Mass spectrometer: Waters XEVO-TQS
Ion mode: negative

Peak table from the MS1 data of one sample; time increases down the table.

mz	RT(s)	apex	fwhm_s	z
205.311	302	7.8e6	69	-
283.542	302	7.7e6	116	-
212.865	302	6.7e6	92	-
339.365	302	4.1e6	45	-
312.734	302	3.6e6	50	-
450.430	302	3.2e6	121	-
294.425	302	3.0e6	37	-
201.150	302	2.9e6	32	-
450.622	302	2.7e6	42	-
299.098	302	2.6e6	32	-
283.926	302	2.5e6	148	-
200.573	302	2.5e6	18	-
127.909	302	2.5e6	24	-
303.451	302	2.1e6	66	-
298.522	302	2.1e6	47	-
325.601	302	2.0e6	24	-
253.326	302	1.9e6	32	-
252.749	302	1.4e6	13	-
123.619	304	7.7e6	42	-
254.734	304	7.5e6	63	-
124.131	304	7.3e6	50	-
125.796	304	6.7e6	90	-
126.052	304	6.0e6	42	-
125.604	304	5.1e6	97	-
450.173	304	3.7e6	87	-
151.085	304	3.1e6	90	-
256.078	304	2.7e6	111	-
284.310	304	2.5e6	53	-
127.845	304	2.4e6	47	-
301.659	304	2.0e6	32	-
304.028	304	1.6e6	21	-
216.450	307	9.4e6	66	-
255.310	307	8.5e6	145	-
325.089	307	5.1e6	113	-
213.121	307	4.6e6	116	-
283.606	307	4.3e6	66	-
146.859	307	2.9e6	26	-
146.603	307	2.7e6	26	-
217.475	307	2.3e6	47	-
312.926	307	1.9e6	24	-
253.261	307	1.8e6	24	-
253.454	307	1.5e6	16	-
282.966	309	9.4e6	145	-
254.798	309	8.5e6	90	-
204.159	309	8.3e6	105	-
212.673	309	6.7e6	95	-
151.021	309	4.3e6	37	-
450.109	309	3.8e6	129	-
207.872	309	3.6e6	142	-
478.147	309	3.4e6	71	-
201.022	309	2.8e6	66	-
207.360	309	2.7e6	55	-
201.214	309	2.6e6	40	-
256.398	309	2.4e6	137	-
255.694	309	2.3e6	58	-
314.910	309	2.0e6	26	-
301.595	309	2.0e6	95	-
312.990	309	1.9e6	58	-
301.403	309	1.6e6	13	-
314.975	309	1.6e6	18	-
254.926	312	8.8e6	140	-
124.003	312	7.5e6	108	-
125.988	312	6.0e6	92	-
126.116	312	5.1e6	97	-
126.180	312	4.4e6	50	-
325.473	312	4.1e6	61	-
310.557	312	4.1e6	66	-
284.438	312	3.2e6	95	-
223.557	312	3.1e6	53	-
284.182	312	2.6e6	121	-
126.244	312	2.6e6	95	-
312.798	312	2.1e6	42	-
256.526	312	1.9e6	29	-
450.814	312	1.8e6	24	-
224.069	312	1.7e6	45	-
225.605	312	1.6e6	24	-
451.390	312	1.3e6	24	-
255.118	315	9.4e6	87	-
123.683	315	7.2e6	87	-
204.223	315	5.5e6	124	-
296.986	315	3.7e6	71	-
256.014	315	3.3e6	21	-
223.621	315	2.8e6	37	-
284.246	315	2.3e6	148	-
213.249	315	2.0e6	26	-
311.518	315	1.9e6	32	-
292.505	315	1.6e6	34	-
252.941	315	1.4e6	29	-
244.619	317	9.1e6	13	-
245.323	317	8.9e6	13	-
244.491	317	7.6e6	8	-
310.877	317	6.3e6	153	-
206.207	317	6.1e6	97	-
282.646	317	5.8e6	137	-
61.643	317	4.0e6	47	-
207.680	317	4.0e6	55	-
339.109	317	3.7e6	18	-
303.259	317	3.6e6	53	-
151.277	317	3.4e6	63	-
223.877	317	3.1e6	79	-
